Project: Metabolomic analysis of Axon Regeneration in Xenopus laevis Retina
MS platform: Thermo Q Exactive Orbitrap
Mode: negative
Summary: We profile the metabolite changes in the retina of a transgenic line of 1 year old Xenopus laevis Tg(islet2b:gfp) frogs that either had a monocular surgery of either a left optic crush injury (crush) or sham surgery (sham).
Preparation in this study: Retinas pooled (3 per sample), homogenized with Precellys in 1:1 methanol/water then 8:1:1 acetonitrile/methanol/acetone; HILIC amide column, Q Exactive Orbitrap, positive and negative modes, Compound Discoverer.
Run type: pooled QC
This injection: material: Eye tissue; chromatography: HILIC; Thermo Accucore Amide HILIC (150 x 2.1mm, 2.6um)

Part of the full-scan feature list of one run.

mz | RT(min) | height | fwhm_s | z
789.4467 | 13.10 | 1.3e3 | 23 | -
87.7166 | 13.10 | 7.2e2 | 33 | -
181.9756 | 13.10 | 7.0e2 | 10 | -
127.0001 | 13.16 | 2.8e4 | 13 | -
194.9146 | 13.16 | 1.2e4 | 20 | -
159.8684 | 13.16 | 3.4e3 | 11 | -
272.9316 | 13.16 | 3.4e3 | 22 | -
208.9304 | 13.16 | 3.2e3 | 22 | -
134.8628 | 13.16 | 2.8e3 | 13 | -
158.9776 | 13.16 | 2.5e3 | 25 | -
168.8746 | 13.16 | 2.1e3 | 25 | -
202.9482 | 13.16 | 1.9e3 | 20 | -
107.0223 | 13.16 | 1.5e3 | 18 | -
210.8233 | 13.16 | 1.4e3 | 22 | -
263.9573 | 13.16 | 1.0e3 | 16 | -
206.7888 | 13.16 | 9.9e2 | 11 | -
194.1027 | 13.16 | 9.7e2 | 19 | -
146.9074 | 13.16 | 7.6e2 | 9 | -
230.8996 | 13.16 | 7.5e2 | 11 | -
187.8603 | 13.18 | 5.1e4 | 13 | -
158.8458 | 13.18 | 4.0e4 | 13 | -
170.8700 | 13.18 | 2.6e4 | 13 | -
155.8732 | 13.18 | 2.3e4 | 13 | -
166.8323 | 13.18 | 2.0e4 | 13 | -
257.8191 | 13.18 | 1.5e4 | 13 | -
248.9603 | 13.18 | 1.2e4 | 14 | -
138.8591 | 13.18 | 7.5e3 | 11 | -
186.1029 | 13.18 | 5.9e3 | 11 | -
80.9735 | 13.21 | 7.9e4 | 8 | -
190.9278 | 13.21 | 1.9e4 | 3 | -
88.0027 | 13.21 | 3.8e3 | 12 | -
248.8869 | 13.21 | 2.5e3 | 23 | -
179.8409 | 13.21 | 2.1e3 | 19 | -
232.9751 | 13.21 | 1.8e3 | 25 | -
159.8591 | 13.21 | 1.6e3 | 31 | -
182.8904 | 13.21 | 1.4e3 | 22 | -
228.9025 | 13.21 | 1.1e3 | 22 | -
214.8795 | 13.21 | 1.1e3 | 27 | -
155.9696 | 13.21 | 9.3e2 | 19 | -
232.9144 | 13.21 | 9.2e2 | 19 | -
252.8737 | 13.21 | 9.1e2 | 13 | -
210.9275 | 13.21 | 7.9e2 | 25 | -
160.8954 | 13.21 | 7.6e2 | 19 | -
162.9645 | 13.21 | 7.4e2 | 11 | -
156.8946 | 13.21 | 7.3e2 | 13 | -
207.9334 | 13.21 | 6.7e2 | 24 | -
132.8669 | 13.24 | 1.5e4 | 5 | -
170.8702 | 13.29 | 1.8e4 | 13 | -
221.8001 | 13.29 | 5.3e3 | 19 | -
160.8378 | 13.29 | 4.4e3 | 28 | -
218.8167 | 13.29 | 4.0e3 | 14 | -
196.9117 | 13.29 | 3.6e3 | 16 | -
185.8649 | 13.29 | 3.2e3 | 27 | -
258.9158 | 13.29 | 3.0e3 | 25 | -
193.9178 | 13.29 | 2.7e3 | 22 | -
118.9296 | 13.29 | 2.7e3 | 13 | -
220.9597 | 13.29 | 2.7e3 | 22 | -
183.8889 | 13.29 | 2.4e3 | 20 | -
127.8962 | 13.29 | 2.2e3 | 20 | -
202.9868 | 13.29 | 2.2e3 | 25 | -
307.9606 | 13.29 | 2.1e3 | 16 | -
174.8641 | 13.29 | 2.1e3 | 22 | -
178.8145 | 13.29 | 2.0e3 | 22 | -
238.8580 | 13.29 | 1.9e3 | 19 | -
120.0372 | 13.29 | 1.7e3 | 23 | -
217.8596 | 13.29 | 1.6e3 | 17 | -
185.8446 | 13.29 | 1.6e3 | 22 | -
117.9998 | 13.29 | 1.6e3 | 16 | -
87.7133 | 13.29 | 1.4e3 | 5 | -
208.8262 | 13.29 | 1.4e3 | 16 | -
125.8718 | 13.29 | 1.3e3 | 39 | -
240.8550 | 13.29 | 1.3e3 | 17 | -
196.9151 | 13.29 | 1.2e3 | 13 | -
96.9208 | 13.29 | 1.2e3 | 20 | -
242.9433 | 13.29 | 1.1e3 | 25 | -
154.8975 | 13.29 | 1.1e3 | 20 | -
178.9035 | 13.29 | 1.1e3 | 19 | -
197.8892 | 13.29 | 1.1e3 | 25 | -
166.9234 | 13.29 | 9.3e2 | 24 | -
261.9058 | 13.29 | 8.9e2 | 19 | -
205.8414 | 13.29 | 8.4e2 | 16 | -
206.8396 | 13.29 | 7.0e2 | 11 | -
160.7863 | 13.29 | 6.9e2 | 19 | -
136.8620 | 13.32 | 5.9e4 | 9 | -
127.0001 | 13.32 | 5.3e4 | 7 | -
158.8458 | 13.32 | 4.8e4 | 7 | -
187.8603 | 13.32 | 4.8e4 | 7 | -
180.9723 | 13.32 | 4.6e4 | 6 | -
219.8549 | 13.32 | 3.7e4 | 7 | -
221.8520 | 13.32 | 3.2e4 | 9 | -
189.8574 | 13.32 | 3.0e4 | 7 | -
193.8149 | 13.32 | 3.0e4 | 7 | -
248.9603 | 13.32 | 2.5e4 | 7 | -
170.8700 | 13.32 | 2.3e4 | 7 | -
128.9584 | 13.32 | 2.0e4 | 7 | -
136.8609 | 13.32 | 2.0e4 | 9 | -
204.9435 | 13.32 | 1.9e4 | 7 | -
163.8386 | 13.32 | 1.8e4 | 9 | -
129.9747 | 13.32 | 1.8e4 | 7 | -
194.9880 | 13.32 | 1.8e4 | 7 | -
190.9278 | 13.32 | 1.8e4 | 7 | -
184.8858 | 13.32 | 1.6e4 | 7 | -
262.9761 | 13.32 | 1.5e4 | 7 | -
172.8670 | 13.32 | 1.5e4 | 7 | -
123.9009 | 13.32 | 1.5e4 | 9 | -
180.8989 | 13.32 | 1.3e4 | 7 | -
196.8107 | 13.32 | 1.1e4 | 7 | -
330.9636 | 13.32 | 1.1e4 | 7 | -
218.9593 | 13.32 | 1.1e4 | 25 | -
209.8333 | 13.32 | 1.1e4 | 9 | -
223.8490 | 13.32 | 1.0e4 | 9 | -
157.8715 | 13.32 | 1.0e4 | 16 | -
186.8828 | 13.32 | 9.4e3 | 7 | -
316.9479 | 13.32 | 8.7e3 | 7 | -
421.2267 | 13.32 | 8.1e3 | 7 | -
170.9434 | 13.32 | 7.4e3 | 9 | -
174.9553 | 13.32 | 6.8e3 | 16 | -
203.9466 | 13.32 | 6.7e3 | 16 | -
113.9877 | 13.32 | 6.6e3 | 7 | -
189.9309 | 13.32 | 6.1e3 | 16 | -
188.9711 | 13.32 | 5.9e3 | 7 | -
157.8702 | 13.32 | 5.5e3 | 9 | -
223.7981 | 13.32 | 5.5e3 | 19 | -
177.8440 | 13.32 | 5.3e3 | 9 | -
238.9314 | 13.32 | 5.2e3 | 16 | -
191.8544 | 13.32 | 5.0e3 | 22 | -
169.8731 | 13.32 | 4.9e3 | 9 | -
182.8960 | 13.32 | 4.8e3 | 22 | -
196.9464 | 13.32 | 4.5e3 | 13 | -
209.0038 | 13.32 | 4.2e3 | 7 | -
141.0159 | 13.32 | 4.2e3 | 22 | -
179.9020 | 13.32 | 4.1e3 | 17 | -
344.9791 | 13.32 | 4.1e3 | 7 | -
128.8769 | 13.32 | 3.9e3 | 19 | -
225.7953 | 13.32 | 3.9e3 | 19 | -
146.9376 | 13.32 | 3.8e3 | 22 | -
157.8621 | 13.32 | 3.7e3 | 11 | -
306.9191 | 13.32 | 3.5e3 | 14 | -
412.9668 | 13.32 | 3.5e3 | 11 | -
206.9440 | 13.32 | 3.4e3 | 22 | -
264.9345 | 13.32 | 3.4e3 | 9 | -
171.8701 | 13.32 | 3.3e3 | 20 | -
116.9713 | 13.32 | 3.2e3 | 25 | -
311.1688 | 13.32 | 3.2e3 | 11 | -
217.9624 | 13.32 | 3.1e3 | 22 | -
276.9917 | 13.32 | 3.0e3 | 17 | -
197.9626 | 13.32 | 3.0e3 | 7 | -
398.9509 | 13.32 | 2.9e3 | 11 | -
384.9355 | 13.32 | 2.8e3 | 13 | -
121.9429 | 13.32 | 2.8e3 | 11 | -
332.9219 | 13.32 | 2.8e3 | 12 | -
105.9592 | 13.32 | 2.7e3 | 19 | -
172.9405 | 13.32 | 2.5e3 | 27 | -
150.9244 | 13.32 | 2.5e3 | 16 | -
240.9284 | 13.32 | 2.4e3 | 12 | -
252.9471 | 13.32 | 2.4e3 | 22 | -
150.9405 | 13.32 | 2.3e3 | 13 | -
159.8778 | 13.32 | 2.2e3 | 24 | -
178.9422 | 13.32 | 2.2e3 | 22 | -
172.9933 | 13.32 | 2.2e3 | 22 | -
156.0557 | 13.32 | 1.9e3 | 11 | -
195.9148 | 13.32 | 1.9e3 | 20 | -
346.9375 | 13.32 | 1.7e3 | 11 | -
143.9904 | 13.32 | 1.6e3 | 13 | -
142.9742 | 13.32 | 1.6e3 | 25 | -
140.9851 | 13.32 | 1.6e3 | 19 | -
161.8748 | 13.32 | 1.5e3 | 22 | -
141.8670 | 13.32 | 1.5e3 | 16 | -
188.8798 | 13.32 | 1.5e3 | 25 | -
161.8489 | 13.32 | 1.4e3 | 22 | -
176.8165 | 13.32 | 1.4e3 | 27 | -
279.8665 | 13.32 | 1.4e3 | 20 | -
229.8838 | 13.32 | 1.1e3 | 24 | -
215.1378 | 13.32 | 1.1e3 | 17 | -
120.9266 | 13.32 | 1.1e3 | 22 | -
243.7551 | 13.32 | 1.0e3 | 13 | -
138.0186 | 13.32 | 9.9e2 | 22 | -
414.9247 | 13.32 | 9.1e2 | 14 | -
246.1246 | 13.32 | 8.7e2 | 14 | -
222.9552 | 13.32 | 8.6e2 | 20 | -
201.1221 | 13.32 | 8.0e2 | 35 | -
217.8651 | 13.32 | 7.4e2 | 25 | -
162.7826 | 13.32 | 7.3e2 | 22 | -
121.0283 | 13.32 | 7.2e2 | 22 | -
264.9004 | 13.32 | 7.2e2 | 16 | -
145.0496 | 13.32 | 6.5e2 | 13 | -
80.9735 | 13.36 | 5.2e4 | 7 | -
789.4618 | 13.36 | 9.1e2 | 36 | -
197.8016 | 13.39 | 3.0e3 | 8 | -
187.8610 | 13.45 | 4.5e3 | 8 | -
87.7196 | 13.47 | 1.2e3 | 19 | -
82.9528 | 13.50 | 2.6e4 | 6 | -
789.4371 | 13.50 | 9.5e2 | 34 | -
84.9499 | 13.55 | 4.5e4 | 7 | -
92.9267 | 13.55 | 1.7e4 | 10 | -
94.9238 | 13.55 | 9.8e3 | 11 | -
104.9526 | 13.55 | 6.8e3 | 9 | -
191.8544 | 13.55 | 2.7e3 | 9 | -
195.8151 | 13.55 | 2.4e3 | 6 | -
339.1999 | 13.55 | 2.3e3 | 13 | -
